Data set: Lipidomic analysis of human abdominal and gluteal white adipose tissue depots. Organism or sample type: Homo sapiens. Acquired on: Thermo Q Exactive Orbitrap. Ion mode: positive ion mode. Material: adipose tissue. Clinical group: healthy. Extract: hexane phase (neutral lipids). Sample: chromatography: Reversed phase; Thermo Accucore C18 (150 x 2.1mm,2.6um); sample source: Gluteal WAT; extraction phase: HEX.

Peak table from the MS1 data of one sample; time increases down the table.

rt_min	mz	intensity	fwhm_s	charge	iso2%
16.34	829.6327	9.8e5	13	1	-
16.34	885.7203	2.5e5	27	-	-
16.34	270.9781	2.2e5	399	-	-
16.39	751.5854	1.6e6	11	1	-
16.39	767.5594	6.5e5	11	-	-
16.39	411.3475	3.7e5	30	-	-
16.39	710.6828	2.8e5	27	-	-
16.39	796.7391	2.0e5	362	-	-
16.43	806.6871	9.0e5	38	1	-
16.43	881.7629	8.8e5	43	-	-
16.43	736.5777	7.2e5	24	-	-
16.43	437.3632	7.2e5	27	1	-
16.43	780.6709	7.0e5	40	-	-
16.43	736.7147	6.9e5	24	-	-
16.43	840.7587	5.1e5	40	-	-
16.43	736.5918	5.0e5	24	-	-
16.43	463.3791	3.7e5	13	-	-
16.43	782.6847	2.6e5	35	-	-
16.43	578.5233	2.5e5	16	-	-
16.43	550.4925	2.4e5	19	-	-
16.43	736.7344	2.4e5	16	-	-
16.43	826.5804	2.2e5	30	-	-
16.43	736.5578	2.1e5	16	-	-
16.43	637.3070	1.7e5	38	-	-
16.43	799.5621	1.5e5	16	-	-
16.48	819.5909	1.2e6	13	1	-
16.48	956.7922	4.7e5	43	1	44
16.48	857.7161	3.1e5	48	-	-
16.48	305.3038	2.8e5	489	-	-
16.48	830.6892	2.0e5	19	-	-
16.48	702.8648	1.7e5	40	-	-
16.56	859.6227	6.4e5	16	1	73
16.56	648.6662	4.9e5	11	-	-
16.56	523.4731	3.7e5	27	-	-
16.56	853.7668	3.3e5	21	-	-
16.61	656.6323	8.0e5	13	-	-
16.61	877.7689	6.2e5	67	-	-
16.61	930.8166	4.9e5	13	1	-
16.61	540.4482	2.2e5	434	-	-
16.61	263.2375	2.1e5	380	-	-
16.61	453.3265	1.7e5	11	-	-
16.65	832.7031	7.6e5	24	1	-
16.65	760.6466	7.5e5	13	-	-
16.65	858.6681	2.0e5	24	-	-
16.70	833.6068	1.2e6	13	1	-
16.70	895.6804	1.1e6	22	1	-
16.70	327.0786	8.5e5	451	-	-
16.70	885.6375	6.8e5	19	1	42
16.70	902.7810	6.8e5	35	1	-
16.70	855.7050	5.6e5	38	-	-
16.70	911.6534	3.2e5	32	-	-
16.70	502.4112	1.8e5	40	-	-
16.74	876.7656	1.0e6	59	-	-
16.74	279.1596	9.1e5	399	1	-
16.74	430.9147	9.1e5	399	-	-
16.74	881.7206	7.3e5	43	-	-
16.74	329.0056	7.2e5	388	-	-
16.74	907.7364	5.2e5	30	1	-
16.74	294.9395	3.5e5	353	-	-
16.74	331.0026	2.9e5	387	-	-
16.74	540.4700	2.6e5	27	-	-
16.74	586.5424	1.8e5	22	-	-
16.74	686.2024	1.7e5	19	-	-
16.74	593.4433	1.4e5	32	-	-
16.79	745.5755	7.9e5	19	1	-
16.79	498.9024	5.1e5	394	-	-
16.79	353.2690	2.0e5	43	-	-
16.79	537.3964	1.4e5	16	-	-
16.83	703.5860	1.9e6	19	1	-
16.83	536.4388	1.6e6	16	1	-
16.83	327.0086	7.7e5	394	-	-
16.83	797.6078	7.6e5	24	1	-
16.83	420.8858	5.1e5	388	-	-
16.83	719.5597	3.1e5	27	-	-
16.83	824.7331	2.1e5	24	-	-
16.83	766.6554	2.0e5	21	-	-
16.83	358.2015	1.7e5	11	-	-
16.88	786.6619	8.7e5	16	-	-
16.88	650.6461	6.7e5	14	-	-
16.88	856.7053	3.9e5	85	-	-
16.88	624.8487	2.0e5	337	-	-
16.88	832.6542	1.9e5	11	-	-
16.88	774.7353	1.9e5	16	-	-
16.88	437.3465	1.8e5	38	-	-
16.88	583.8800	1.8e5	35	-	-
16.88	265.1804	1.3e5	19	-	-
16.93	771.5916	7.6e5	27	1	-
16.93	732.6176	7.0e5	14	1	-
16.93	566.8900	3.6e5	391	-	-
16.93	328.0819	1.9e5	316	-	-
16.93	311.9296	1.5e5	24	-	-
16.97	861.6378	1.8e6	35	1	-
16.97	940.7970	6.1e5	77	1	-
16.97	945.7533	4.4e5	62	-	-
16.97	914.7318	3.8e5	30	1	-
17.01	843.7226	1.5e6	13	-	-
17.01	921.6959	8.9e5	30	1	-
17.01	885.6947	7.7e5	24	1	-
17.01	966.7545	6.8e5	16	1	-
17.01	844.7368	3.2e5	11	-	-
17.01	937.6685	2.8e5	24	-	-
17.01	830.6881	2.4e5	22	-	-
17.01	971.7104	2.4e5	19	-	-
17.01	948.7718	2.4e5	27	-	-
17.01	460.3639	1.7e5	16	-	-
17.06	807.6487	1.5e6	27	1	15
17.06	940.7410	9.5e5	13	1	-
17.06	913.6674	8.1e5	13	1	-
17.06	362.9269	8.1e5	391	-	-
17.06	833.6642	7.8e5	19	1	-
17.06	857.7619	4.7e5	32	-	-
17.06	823.6231	3.2e5	21	1	-
17.06	874.6902	2.5e5	27	-	-
17.06	611.1860	1.5e5	34	-	-
17.10	887.6535	1.1e6	32	1	-
17.10	947.7099	9.5e5	13	1	-
17.10	947.8453	2.9e5	27	-	-
17.10	884.6844	2.0e5	19	-	-
17.15	908.7915	1.8e6	27	1	24
17.15	937.7249	1.2e6	19	1	-
17.15	844.7049	1.1e6	13	1	-
17.15	992.7716	9.4e5	13	1	-
17.15	882.7744	8.3e5	21	1	43
17.15	344.2283	1.7e5	27	-	-
17.19	850.7518	7.8e5	16	1	-
17.19	878.7264	4.8e5	47	1	-
17.19	312.2536	1.7e5	48	-	-
17.24	852.7091	9.6e5	21	1	-
17.24	452.3228	6.8e5	530	-	-
17.24	905.6097	5.1e5	18	-	-
17.24	795.7238	3.1e5	24	-	-
17.24	949.7816	2.5e5	19	-	-
17.28	521.4577	1.9e6	18	1	-
17.28	911.7110	1.8e6	37	1	-
17.28	943.8156	5.7e5	61	-	-
17.28	796.7316	3.2e5	16	-	-
17.28	801.5766	3.1e5	18	-	-
17.28	999.6097	3.1e5	21	-	-
17.32	549.4891	1.4e6	24	1	-
17.32	934.8065	1.1e6	21	1	-
17.32	739.6097	5.2e5	10	-	-
17.32	853.6080	4.4e5	31	-	-
17.32	721.6347	4.2e5	13	-	-
17.32	931.6216	3.8e5	18	-	-
17.32	739.7534	3.4e5	13	-	-
17.32	396.3675	2.5e5	155	-	-
17.32	483.4096	1.7e5	29	-	-
17.37	863.6348	1.7e6	16	1	-
17.37	573.4889	8.2e5	10	-	-
17.37	601.5205	7.1e5	42	1	-
17.37	854.6093	7.0e5	31	1	-
17.37	831.6476	7.0e5	21	-	-
17.37	773.6661	5.6e5	34	-	-
17.37	880.6285	4.5e5	37	-	-
17.37	617.5628	4.4e5	10	-	-
17.37	496.4219	4.2e5	467	-	-
17.37	828.5929	4.0e5	26	-	-
17.41	519.4418	1.9e6	26	1	-
17.41	782.6877	1.2e6	16	1	-
17.41	495.4423	1.2e6	10	-	-
17.41	547.4734	9.9e5	26	1	-
17.41	858.7192	7.1e5	39	-	-
17.41	821.7285	4.3e5	26	-	-
17.41	764.5641	4.3e5	24	-	-
17.41	936.7682	3.9e5	31	-	-
17.41	263.2374	3.6e5	55	-	-
17.45	733.5755	1.2e6	16	1	-
17.45	930.8128	1.1e6	16	1	-
17.45	880.7381	8.5e5	16	-	-
17.45	816.8117	8.2e5	26	-	-
17.45	545.4582	8.1e5	26	1	-
17.45	474.3073	4.2e5	143	-	-
17.45	285.2428	2.2e5	16	-	-
17.50	916.7416	1.9e6	13	1	-
17.50	764.7357	1.7e6	29	1	-
17.50	491.4105	1.6e6	24	1	-
17.50	889.6511	1.3e6	18	-	-
17.50	907.8163	1.3e6	26	-	-
17.50	575.5048	1.1e6	37	1	-
17.50	523.4731	1.0e6	16	1	-
17.50	942.8106	9.8e5	77	-	-
17.50	764.5843	8.1e5	31	1	-
17.50	947.7696	5.9e5	42	-	-
17.50	749.5637	4.0e5	10	-	-
17.50	957.6395	2.6e5	18	-	-
17.50	748.6533	2.6e5	13	-	-
17.54	932.8306	1.3e6	18	1	-
17.54	326.3787	1.1e6	796	1	-
17.54	880.7939	1.1e6	31	1	-
17.54	994.7877	8.6e5	10	-	-
17.54	852.7639	7.7e5	26	1	-
17.54	636.6667	5.5e5	10	-	-
17.54	799.6844	4.8e5	26	-	-
17.54	937.7793	4.5e5	21	1	-
17.54	827.5908	4.4e5	29	-	-
17.54	764.7915	3.7e5	21	-	-
17.54	747.6510	3.1e5	24	-	-
17.58	816.7717	1.3e6	29	1	-
17.58	904.7410	5.6e5	18	1	-
17.58	816.5816	3.5e5	21	-	-
